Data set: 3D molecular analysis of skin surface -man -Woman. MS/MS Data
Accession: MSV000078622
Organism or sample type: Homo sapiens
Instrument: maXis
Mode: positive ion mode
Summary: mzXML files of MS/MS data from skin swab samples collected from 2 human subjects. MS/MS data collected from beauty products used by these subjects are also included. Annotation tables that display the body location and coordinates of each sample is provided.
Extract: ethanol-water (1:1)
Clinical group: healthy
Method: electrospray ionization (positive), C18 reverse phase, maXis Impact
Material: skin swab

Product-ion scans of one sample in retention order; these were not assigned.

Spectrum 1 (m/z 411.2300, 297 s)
LARGE [>50%]: 411.2328,299.1882. MEDIUM [10-50%]: 203.1284,395.2279,375.2167,251.1616,185.1244,246.1619,355.1587,395.2675,235.1337,409.2374,409.2990,406.6617,310.2818.

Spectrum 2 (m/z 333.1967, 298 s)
LARGE [>50%]: 149.0602,247.0279,297.1916,273.0594,275.1057,290.7928,231.1013,196.7905,330.9535,136.8990,167.1135,122.9427,130.0608,317.1706,147.0790,229.1538,331.1237. MEDIUM [10-50%]: 326.6659,331.1837,301.8037,204.1056.

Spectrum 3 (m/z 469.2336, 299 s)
LARGE [>50%]: 183.1019,261.1096,123.1614,310.1806,104.8671. MEDIUM [10-50%]: 467.2526,407.1602,209.1554,133.0606,341.2397,455.3057,156.0912,286.1078,302.7105,253.1436,297.2398,331.2471,337.1561,438.3178,377.2672,121.1047,176.1136.

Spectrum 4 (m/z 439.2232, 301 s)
LARGE [>50%]: 439.2297,329.0984. MEDIUM [10-50%]: 104.0654,390.8441,437.2775,184.0752,255.1041,293.2074,188.9571,127.0144,362.3592,378.2687,352.2203,319.1513,136.0479,303.1085,143.1064,321.1385,196.1013,436.2755,401.8317,213.0330.

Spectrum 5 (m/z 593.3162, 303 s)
LARGE [>50%]: 591.3445,591.3028,475.2463,536.9780,579.3284,333.0784,337.1120,501.2354,580.2246. MEDIUM [10-50%]: 171.1044,459.2291,533.2900,332.1927,411.2341,568.2532,587.7906,419.2279,590.3154,201.0572,247.1277,277.1758,465.6879.

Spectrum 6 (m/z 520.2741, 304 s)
LARGE [>50%]: 520.2733,373.2101,517.3137,237.1157,251.0955,458.2148,445.2493,500.3004,188.0717. MEDIUM [10-50%]: 319.2333,354.1056,428.0853,514.2281,327.1084,517.3697,169.1287,367.2061,407.7303,514.7789,397.2368,235.0911,391.2378.

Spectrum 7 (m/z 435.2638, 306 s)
LARGE [>50%]: 433.2561. MEDIUM [10-50%]: 416.2868,299.1986,433.3203,168.0694,300.3392,350.0646,425.1909,415.2844,417.2349,325.1171,199.0023,433.6957,231.1677,365.1531,310.3029,246.1495,342.8589,417.2742,147.1224,123.0420,195.1270.

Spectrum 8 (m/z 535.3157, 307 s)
LARGE [>50%]: 535.3195,533.3034. MEDIUM [10-50%]: 409.6535,533.3713,502.2832,335.2251,404.7255,261.0352,261.1478,533.3566,184.0704,211.0043,293.1563,298.1838,515.2798,353.2034,532.2915,269.1593,369.2417,471.5564,469.2340,219.1331.

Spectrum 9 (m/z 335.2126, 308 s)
LARGE [>50%]: 333.2069,314.7715,211.1026,229.1114,291.1321,316.1042,293.2176,302.0871. MEDIUM [10-50%]: 190.1957,268.1219,317.2908,296.2176,183.0370,164.2109,139.1061,245.2696,156.0959,263.0747,145.1014,149.0552,192.8234,261.8108.

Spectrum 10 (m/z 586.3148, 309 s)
LARGE [>50%]: 586.3216. MEDIUM [10-50%]: 583.3135,171.1394,583.2764,584.3497,583.8063,584.5861,449.1845,334.2273,442.2219,245.1543,575.8127,123.0905,397.1929,259.0933,225.1101,236.1144,542.8283,584.2772,111.0833,259.1157,327.2090.

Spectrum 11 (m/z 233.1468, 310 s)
LARGE [>50%]: 233.1506. MEDIUM [10-50%]: 135.0514,149.0988,171.0289,231.1736,217.1105,178.0865. SMALL [<10%]: 151.0372,214.0450,225.0712.

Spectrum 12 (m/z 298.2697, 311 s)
LARGE [>50%]: 280.2640,257.2498. MEDIUM [10-50%]: 281.2705,239.2382,250.2509,139.8207,137.1319,235.2009,198.1862,165.1074,280.1830,204.1140,278.0150,262.2511,240.2367,281.1366,157.1222,278.7289,275.2607,296.1390,281.1032,280.9698.

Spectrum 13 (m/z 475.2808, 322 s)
LARGE [>50%]: 475.2837. MEDIUM [10-50%]: 349.2683,451.6561,179.1055,473.3082,158.0968,473.2599,143.1041,145.0296,360.1917,125.0949,394.1566,451.1402,265.0090,419.1346,229.1116,335.1853,363.2124,473.1982,182.9833,269.0387,371.9854.

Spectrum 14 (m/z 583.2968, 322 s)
LARGE [>50%]: 581.2900,405.2745,105.0730,331.7687,581.3312,580.8054,560.2966,490.2193,563.8498,219.0772,171.1437,415.2603,296.1871,242.0418,160.0775,397.2766,551.3342,267.0575,567.6229,224.1140,323.1536,505.1515.

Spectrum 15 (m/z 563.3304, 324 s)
LARGE [>50%]: 561.3326. MEDIUM [10-50%]: 422.7198,524.2784,560.3222,528.3195,393.2108,398.1179,545.3436,417.9373,428.9092,389.2365,560.3765,361.1932,525.3089,353.1848,382.2782,113.0597,525.3454,283.2129,433.2524,437.1929,503.3080.

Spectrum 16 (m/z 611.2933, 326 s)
LARGE [>50%]: 611.3018. MEDIUM [10-50%]: 608.3710. SMALL [<10%]: 609.3732,609.3158,299.2061,197.0841,435.6594,456.4407,609.3033,521.1941,583.5244,517.3027,487.2147,580.5041,250.0971,363.2053,591.9057,401.2422,187.0771,213.1264,279.1483,402.7667.

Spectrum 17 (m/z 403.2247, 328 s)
LARGE [>50%]: 403.2290. MEDIUM [10-50%]: 401.2119,272.1953,353.1703,227.2268,388.1422,155.0882,388.2717,212.7981,356.1653,172.1405,208.0372,189.0395,303.1506,306.1556,349.7115,171.1048,168.1135,202.1145,384.2426,292.1490,382.0686.

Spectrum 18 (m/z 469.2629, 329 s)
LARGE [>50%]: 469.2699. MEDIUM [10-50%]: 467.2530,466.7756,413.2469,172.1319,106.1058,233.1053,238.0699,449.2228,411.7552,445.2074. SMALL [<10%]: 127.1109,327.1409,267.1941,341.2468,364.0625,467.3351,140.0350,153.0868,370.2331,450.3330,434.2806.

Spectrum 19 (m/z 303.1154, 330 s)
LARGE [>50%]: 303.1187. MEDIUM [10-50%]: 293.2042,77.0524,159.1044,215.0890,261.1093,160.9449,221.0883,228.1155,212.0494,191.1468,209.1927,269.1791,269.8816,271.8175. SMALL [<10%]: 269.3260,268.7025.

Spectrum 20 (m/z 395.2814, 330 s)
LARGE [>50%]: 395.2864. MEDIUM [10-50%]: 393.2166,393.2488,384.2850,335.2581,238.1405,321.2493,202.9158,125.0949,282.1154,193.0973,254.2530,361.2032,143.1041,376.2200,209.1178,371.0915,228.1456,286.7106,236.0993,371.2295,389.7079.

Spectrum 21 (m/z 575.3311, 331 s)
LARGE [>50%]: 387.2350,557.3278,227.1292,369.2286. MEDIUM [10-50%]: 539.3226,388.2388,125.0965,540.3162,415.2346,171.1004,397.2278,277.1796,558.3399,575.3299,572.8992,267.7542,399.2382,111.0730,130.9249,335.1637,387.0763,556.3231.

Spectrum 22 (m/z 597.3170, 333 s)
LARGE [>50%]: 595.3323,579.8226. MEDIUM [10-50%]: 572.6606,594.2655,594.3320,157.0873,149.0991,97.1020,568.6240,143.1042,556.6514,292.8636,411.2507,583.5717,133.1042,201.2268,386.2228,275.2047,125.0905,238.2542,415.2279,454.2189.

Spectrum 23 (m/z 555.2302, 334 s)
LARGE [>50%]: 379.1328,227.1216,280.1365,330.2008,204.1426,535.3303,125.0972,259.1000,433.2154,542.0640,245.1358,311.2154,503.7880,210.1669,108.1328,233.1573,291.1935,299.1954,313.1918,438.0592,509.2755,510.9522.

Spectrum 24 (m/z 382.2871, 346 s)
LARGE [>50%]: 382.2873. MEDIUM [10-50%]: 173.0602,232.1827,147.0742,149.1282,249.0371,191.1440,158.9613,360.2256,355.1288,380.2690,313.2093,369.1233,267.1517,149.1817. SMALL [<10%]: 347.2254.

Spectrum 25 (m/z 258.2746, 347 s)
LARGE [>50%]: 258.2769. MEDIUM [10-50%]: 75.0166,231.1436,213.0418,214.2316,169.9843,103.0750,238.1958,224.1944,230.8139,219.0477,241.1477,230.9016,231.2102.

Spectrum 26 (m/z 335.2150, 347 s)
LARGE [>50%]: 335.2197,333.1995. MEDIUM [10-50%]: 201.1392,302.1703,238.8013,150.9787,305.8210,267.0964,297.9571,319.1728,218.8857. SMALL [<10%]: 297.1023,295.1808.

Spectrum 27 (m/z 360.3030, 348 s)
LARGE [>50%]: 360.3079. MEDIUM [10-50%]: 276.2690,185.0867,143.1018,161.0586,163.0958,132.1023,197.1341,317.2131,343.2499,341.3167,263.1364,163.0755,210.9409,228.0554,263.2009,177.1637,256.2342,164.0785,345.1887,255.2347,344.3147.

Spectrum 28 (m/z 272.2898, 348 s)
LARGE [>50%]: 270.2317,257.2515,139.1156,256.2373,258.9014,235.1400,270.3140,191.1441,114.9640. MEDIUM [10-50%]: 135.8368.

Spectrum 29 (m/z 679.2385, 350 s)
LARGE [>50%]: 337.1040,365.1379. MEDIUM [10-50%]: 149.0619,366.1390,354.1451,677.1960,338.1056,245.1484,349.2053,643.4202,290.1688,533.2770,370.2755,520.2399,197.1147,363.2161,349.1718,362.3272,665.4385,226.9448,665.3975,283.1727.

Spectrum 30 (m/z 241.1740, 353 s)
LARGE [>50%]: 197.1902,122.9494,225.1762,203.1344,196.1434,163.0680,154.8578,239.1400,194.1305. MEDIUM [10-50%]: 201.2185.

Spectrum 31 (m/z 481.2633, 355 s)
LARGE [>50%]: 306.2818,481.2681. MEDIUM [10-50%]: 479.2982,440.7796,479.4342,350.3219,291.1936,293.1770,192.9453,323.2252,315.1958,349.1866,456.1766,465.3063,479.2642,479.3399,308.2800,321.1638,367.1339,429.2435,307.1662,470.7231.

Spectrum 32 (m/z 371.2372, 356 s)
LARGE [>50%]: 371.2413. MEDIUM [10-50%]: 227.1273,100.0702,178.9857,255.1202,311.1402,121.1025,189.1077,255.2412,329.1853,280.3064,369.1808,179.7801,171.0968,331.1636,285.8553. SMALL [<10%]: 137.0598,187.1585,298.2665,347.1513,355.3428,313.2130.

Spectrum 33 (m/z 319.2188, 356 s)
LARGE [>50%]: 137.1320,211.1057,317.3215,218.1209,207.1337,219.0478,193.1250,216.0593,317.1564,316.3098,317.1883. MEDIUM [10-50%]: 274.1063.

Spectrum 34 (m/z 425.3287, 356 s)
LARGE [>50%]: 307.2827,247.0623,278.2176,306.2881,423.1825,308.0039,349.1865,341.1231,378.2187,305.1160,374.2422,423.2287,271.1978,313.2059,422.1473,308.2659,323.1321,423.3155,360.2220,313.1290,346.1434,364.1475.

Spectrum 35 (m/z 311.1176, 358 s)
LARGE [>50%]: 233.1726,153.1312,301.6725,291.2004,278.2077,195.0355,296.2859,309.1366,259.1930,182.9268,201.1619. MEDIUM [10-50%]: 104.9996,142.9352,289.2439,195.1356,297.0270,289.7892,234.2345.

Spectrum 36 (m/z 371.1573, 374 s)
LARGE [>50%]: 227.1065,257.1493,308.3008,245.1918,369.1537,151.0692,277.2191,295.2526,301.3025,283.1426,346.1544,135.0770,313.2974,347.2031,368.4276,311.1100,231.0589,291.1832,353.1400,369.2533,261.0128,328.1927.

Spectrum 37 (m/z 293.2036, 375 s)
LARGE [>50%]: 103.0568,158.9588,121.0652,251.1523,110.0829,187.1149,115.0686,249.2193,200.1750. MEDIUM [10-50%]: 154.9988,270.0484.

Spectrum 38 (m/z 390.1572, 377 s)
LARGE [>50%]: 388.3449. MEDIUM [10-50%]: 283.2664,367.1423,388.2397,132.1013,349.1349,385.1725,280.7899,349.1760,149.0165,247.0999,119.0546,145.9588,259.1584,347.1589. SMALL [<10%]: 133.0881,150.1046,369.2077,171.0266,189.0476,284.0344,285.2600.

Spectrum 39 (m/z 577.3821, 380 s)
LARGE [>50%]: 577.3905. MEDIUM [10-50%]: 172.9007,365.1360,400.1186. SMALL [<10%]: 361.2392,547.2810,401.9880,533.2957,563.2929,316.2039,540.8094,190.1193,562.3202,255.2286,554.6579,125.1018,475.2643,225.1584,267.1521,235.1342,319.1342,570.0445.

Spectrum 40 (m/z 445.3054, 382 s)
LARGE [>50%]: 445.3120. MEDIUM [10-50%]: 342.1742,118.0555,247.1845,443.2989,291.0273,119.0806,186.0032,307.2012,113.0831,163.0730,365.1334,180.9884,125.0928,188.9956,208.1204,277.1962,443.0810,362.7272,277.9257,443.3618,347.9864.

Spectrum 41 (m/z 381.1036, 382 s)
LARGE [>50%]: 379.2781,96.0907,251.0831,209.1208,337.1963,365.2753,307.0791,173.0237,288.7906,358.2077,363.2430,240.1598,311.1909. MEDIUM [10-50%]: 280.1433,338.1802,343.2243.

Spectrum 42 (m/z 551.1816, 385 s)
LARGE [>50%]: 149.0594. MEDIUM [10-50%]: 193.0901,220.1155,105.0351,166.0911,518.3121,167.0750,150.0655,135.0771,223.0903,483.2901,106.0351,136.0898,104.8793,151.0693,527.9869,533.3090,228.2088,490.2062,244.1210,549.2706,341.1109.

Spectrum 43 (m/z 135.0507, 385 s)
LARGE [>50%]: 135.0531. MEDIUM [10-50%]: 95.0632,117.9582.

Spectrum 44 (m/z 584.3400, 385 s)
LARGE [>50%]: 584.3431,357.1449,574.5246,106.0300,199.1008,581.7990,466.2213,573.3764,277.0635,582.3531,105.0363,179.0576,314.9203,350.8772,529.4047,221.1473,565.7089,577.3619,580.6665,315.2100,545.9497,582.3953.

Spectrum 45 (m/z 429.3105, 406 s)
LARGE [>50%]: 324.3242,325.3291. MEDIUM [10-50%]: 310.3154,324.3744,425.3055,310.2711,351.2906,154.9417,320.2224,379.2563,371.1524,377.1544,388.6552,395.3702,427.3846,177.1184,171.1070,254.2432,280.1628,299.2673,333.8816,354.2177.

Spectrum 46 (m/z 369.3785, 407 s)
LARGE [>50%]: 369.3811. MEDIUM [10-50%]: 324.3213. SMALL [<10%]: 115.0919,81.9930,265.8518,325.3367,367.2478,367.1406,339.6893,106.0913,283.2596,90.9461,327.2414,349.1787,333.3000,251.1363,123.1170,215.0859,364.2103,162.1286,234.1367,301.1537.

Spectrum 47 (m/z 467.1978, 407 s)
LARGE [>50%]: 467.2033. MEDIUM [10-50%]: 198.9657,385.2967,465.2971. SMALL [<10%]: 355.0774,448.2358,464.9562,339.7773,105.0708,107.0859,249.0871,195.1881,209.1464,431.2700,169.0771,231.1828,289.1724,443.1766,242.9487,451.3688,314.7432,437.3175.

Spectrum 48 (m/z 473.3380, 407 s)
LARGE [>50%]: 228.1934,186.1359,451.1481,144.9336,233.1783,189.0418,267.1060,247.1965,453.3237,325.0344,471.1587,322.2772,193.0860,341.2207,300.2391,353.2706,451.2538,425.9051. MEDIUM [10-50%]: 443.2856,439.3051,449.1760,245.1854.

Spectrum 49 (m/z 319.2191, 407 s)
LARGE [>50%]: 319.2219. MEDIUM [10-50%]: 295.9367. SMALL [<10%]: 171.0471,317.2163,135.8808,277.1725,299.3430,295.7211,212.9632,194.9435,300.0873,317.3687,212.8964,241.8434,158.1591,301.6789,149.1281.

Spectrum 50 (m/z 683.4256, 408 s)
LARGE [>50%]: 683.4312. MEDIUM [10-50%]: 619.3061,611.3341,200.0961,212.0842,211.1403,244.1286,403.8492,597.3220,681.3766,341.2026,650.9164,680.4626,660.6920,619.7932,680.3372,288.1548,271.1550,665.4141. SMALL [<10%]: 286.1345,572.4508,598.2908.

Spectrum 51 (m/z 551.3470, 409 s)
LARGE [>50%]: 551.3552. MEDIUM [10-50%]: 473.3447,549.3725,186.0899,474.3504,371.1527,365.6824,519.3091. SMALL [<10%]: 255.2251,516.9669,529.6425,199.1175,548.6453,517.7863,312.2133,505.3168,479.1812,452.3753,466.2468,257.1333,369.3043,548.3103.

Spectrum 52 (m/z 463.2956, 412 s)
LARGE [>50%]: 424.2682,405.2425,107.0572,460.8432,431.1176,250.1535,177.1186,189.1296,373.2015,452.3924,199.1345,298.8271,423.0269,199.1088. MEDIUM [10-50%]: 431.2003,439.2764,210.1178,243.1144,279.7135,312.3646,272.1951,385.2924.

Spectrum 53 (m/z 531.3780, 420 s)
LARGE [>50%]: 346.7399,363.1746,255.2295,511.4024,213.1030,368.2254,227.1367,254.1421,437.6762,398.1699,469.8772,109.1016,292.1556,358.2114,323.3076,357.2214,385.2144,462.2631,422.0125,451.3687,255.9985,370.3444.

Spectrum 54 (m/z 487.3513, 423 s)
LARGE [>50%]: 352.3213,445.2719,453.2944,256.2343,208.2207,483.1761,283.1559,484.7874,177.1126,345.2662,350.7577,423.3216,450.2991,217.9591,291.2051,375.7800,281.1266,335.8779,472.3955,312.2766,341.8831,397.2011.

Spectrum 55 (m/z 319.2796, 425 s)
LARGE [>50%]: 151.0924. MEDIUM [10-50%]: 276.9242,281.1466,133.0834,107.0819,317.2165,310.2784,213.2190,263.1233. SMALL [<10%]: 152.0886,224.7968.

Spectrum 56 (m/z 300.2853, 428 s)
LARGE [>50%]: 300.2892. MEDIUM [10-50%]: 145.0877,283.2644,119.0893,95.0865,149.1307,165.1602,168.0308,239.2291,162.1390,285.2834,246.2340,298.2327,154.0488,253.2924,264.2417,236.2095,282.2628,284.2682,139.1062,245.2247,298.3456.

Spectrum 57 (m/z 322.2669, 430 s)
LARGE [>50%]: 322.2688. MEDIUM [10-50%]: 207.1882,318.7535,265.2521,106.9872,305.2471,307.2604,271.3256,274.1360. SMALL [<10%]: 317.6955.

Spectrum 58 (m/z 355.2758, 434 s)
LARGE [>50%]: 355.2797. MEDIUM [10-50%]: 331.3082. SMALL [<10%]: 261.2765,350.0347,197.1172,317.1278,313.2867,292.0396,267.7473,353.2540,251.2784,315.2343,346.9174,353.1921,263.2362,114.9874,255.2345,336.1550,332.3524,315.2873,352.9865,353.2258.

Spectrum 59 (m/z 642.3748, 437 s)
LARGE [>50%]: 642.3842. MEDIUM [10-50%]: 640.4136,609.3423,611.4568,639.9100,626.8740,639.4003,621.0421,629.3582,243.0986,363.1817,436.3275,621.3754,366.1349,329.9293,582.3985,620.4124,105.0708,168.1132,173.1281,304.8922,435.2181.

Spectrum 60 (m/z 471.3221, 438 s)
LARGE [>50%]: 471.3264. MEDIUM [10-50%]: 383.7230,469.3199,365.2023,394.3458,123.1170,334.8716,199.1454,445.3329,328.0663,395.3346,457.1967,191.1741. SMALL [<10%]: 308.2935,363.2500,258.9042,307.2529,329.1812,297.7610,193.1939,468.3890,352.2686.

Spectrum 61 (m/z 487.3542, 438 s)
LARGE [>50%]: 487.3593. SMALL [<10%]: 425.3096,353.3453,449.2308,235.1275,350.1463,254.2337,469.7124,134.1762,297.2426,453.3024,468.3933,158.9636,295.2728,304.3501,352.3172,392.2380,457.4095,467.3386,269.9958,280.9662,203.1198.

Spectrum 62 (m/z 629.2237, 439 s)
LARGE [>50%]: 614.3784,626.0914,475.2846,598.3356,189.0144,510.8478,606.0214,625.4605,427.4795,230.1488,240.1531,420.2593,301.2191,387.2437,201.0909,261.1122,390.3795,419.3458,610.3691,453.3362,445.3243,464.7389.

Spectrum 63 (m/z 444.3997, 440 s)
LARGE [>50%]: 444.4031. MEDIUM [10-50%]: 311.2944. SMALL [<10%]: 312.2972,413.9304,401.3527,107.0714,202.1366,254.0971,442.0751,442.2885,105.8843,282.2553,442.3361,374.2646,409.8626,226.9532,227.1962,437.0467,316.2915,253.1051,442.3932,397.1966.
